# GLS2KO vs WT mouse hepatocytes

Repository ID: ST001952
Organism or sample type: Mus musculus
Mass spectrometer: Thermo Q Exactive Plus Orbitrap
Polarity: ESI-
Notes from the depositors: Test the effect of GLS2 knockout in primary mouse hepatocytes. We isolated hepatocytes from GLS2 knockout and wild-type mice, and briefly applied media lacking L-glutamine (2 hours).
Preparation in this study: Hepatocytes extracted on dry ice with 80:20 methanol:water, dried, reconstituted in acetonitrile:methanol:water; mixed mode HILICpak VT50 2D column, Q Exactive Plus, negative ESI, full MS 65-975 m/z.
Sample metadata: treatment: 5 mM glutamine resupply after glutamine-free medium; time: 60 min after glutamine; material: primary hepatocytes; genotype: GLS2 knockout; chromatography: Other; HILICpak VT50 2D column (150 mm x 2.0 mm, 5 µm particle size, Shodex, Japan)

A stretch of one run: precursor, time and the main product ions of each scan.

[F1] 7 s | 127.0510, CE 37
126.9051 <1000>

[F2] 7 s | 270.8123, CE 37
126.9050 <1000>

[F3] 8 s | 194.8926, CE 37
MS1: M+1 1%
126.9051 <1000>  194.8929 <41>

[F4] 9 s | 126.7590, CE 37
126.9051 <1000>  127.0512 <5>

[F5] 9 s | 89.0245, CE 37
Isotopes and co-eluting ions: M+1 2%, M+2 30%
72.9395 <137>  78.0788 <102>  89.0246 <1000>

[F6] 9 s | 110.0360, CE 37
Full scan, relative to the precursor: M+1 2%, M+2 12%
58.0296 <1000>  93.8216 <460>

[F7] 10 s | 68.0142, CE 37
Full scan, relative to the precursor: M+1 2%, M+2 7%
50.0033 <834>  68.0141 <1000>

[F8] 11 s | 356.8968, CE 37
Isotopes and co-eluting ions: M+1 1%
71.1822 <152>  126.9051 <1000>

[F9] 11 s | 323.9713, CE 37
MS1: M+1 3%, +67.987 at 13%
126.9052 <1000>  251.9504 <40>

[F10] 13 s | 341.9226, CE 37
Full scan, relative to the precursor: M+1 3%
126.9050 <1000>

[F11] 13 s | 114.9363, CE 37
55.4792 <43>  55.7853 <40>  57.6042 <37>  58.5829 <44>  71.2920 <134>  71.2961 <91>  73.0406 <99>  81.4277 <41>  85.5735 <50>  108.3673 <42>
114.9362 <1000>

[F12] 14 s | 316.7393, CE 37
71.0559 <24>  72.5665 <25>  103.3211 <20>  126.9052 <193>  316.7396 <1000>

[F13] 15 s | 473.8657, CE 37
126.9051 <638>  251.9498 <51>  276.7993 <1000>

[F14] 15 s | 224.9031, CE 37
126.9052 <1000>

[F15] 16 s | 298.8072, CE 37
58.7253 <174>  68.2964 <161>  75.3883 <161>  85.1304 <159>  102.7742 <155>  107.4108 <177>  120.5631 <186>  126.9052 <1000>  151.9420 <163>

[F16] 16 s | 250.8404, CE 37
100.9462 <1000>  126.9051 <177>  250.8414 <167>

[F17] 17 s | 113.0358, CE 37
68.9958 <1000>  83.2655 <40>

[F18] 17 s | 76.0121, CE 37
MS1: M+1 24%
57.5973 <106>  69.3011 <96>  72.5640 <200>  76.0121 <1000>

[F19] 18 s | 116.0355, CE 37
60.0013 <80>  66.9520 <86>  89.0145 <1000>

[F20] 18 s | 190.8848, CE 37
63.4632 <32>  71.0840 <213>  82.1358 <31>  96.2837 <39>  97.3835 <51>  100.1876 <31>  174.8901 <340>  190.8849 <1000>

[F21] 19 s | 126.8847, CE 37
126.9051 <1000>

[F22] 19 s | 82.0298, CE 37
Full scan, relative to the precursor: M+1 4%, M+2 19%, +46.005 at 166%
82.0298 <1000>  82.0410 <268>

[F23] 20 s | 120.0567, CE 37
65.0147 <61>  120.0567 <1000>

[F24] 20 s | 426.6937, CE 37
126.9054 <424>  276.7998 <1000>  276.8286 <47>

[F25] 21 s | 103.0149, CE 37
59.0137 <1000>  72.3097 <63>

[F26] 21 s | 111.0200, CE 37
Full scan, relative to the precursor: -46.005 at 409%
59.4495 <458>  59.8451 <438>  63.0428 <433>  67.7597 <436>  71.4453 <466>  88.8467 <455>  96.3902 <455>  106.7783 <578>  111.0201 <1000>

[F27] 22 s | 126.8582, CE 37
126.9051 <1000>  127.0495 <7>

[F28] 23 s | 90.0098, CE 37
73.4159 <148>  90.0096 <1000>

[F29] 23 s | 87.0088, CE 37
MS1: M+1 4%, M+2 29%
54.5505 <848>  72.3447 <1000>

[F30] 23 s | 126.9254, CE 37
126.9051 <1000>

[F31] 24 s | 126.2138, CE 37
63.9449 <378>  72.3332 <758>  126.2177 <1000>

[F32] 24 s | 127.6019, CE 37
60.1015 <927>  60.3789 <1000>  66.5801 <953>  69.4537 <933>  79.7563 <945>  84.7843 <893>

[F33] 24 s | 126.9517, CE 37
126.9051 <1000>  127.0484 <5>

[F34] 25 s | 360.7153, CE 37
126.9052 <526>  157.9064 <62>  301.8620 <68>  360.7156 <1000>

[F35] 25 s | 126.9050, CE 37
126.9052 <1000>

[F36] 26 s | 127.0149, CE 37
126.9051 <1000>

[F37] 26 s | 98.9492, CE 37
82.9541 <42>  98.9491 <1000>

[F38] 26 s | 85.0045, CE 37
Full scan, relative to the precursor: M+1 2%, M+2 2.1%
57.9934 <81>  72.4912 <16>  82.0629 <7>  85.0044 <1000>

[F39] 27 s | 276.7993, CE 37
126.9050 <1000>  276.7995 <888>

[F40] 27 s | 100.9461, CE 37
84.9512 <43>  100.9461 <1000>
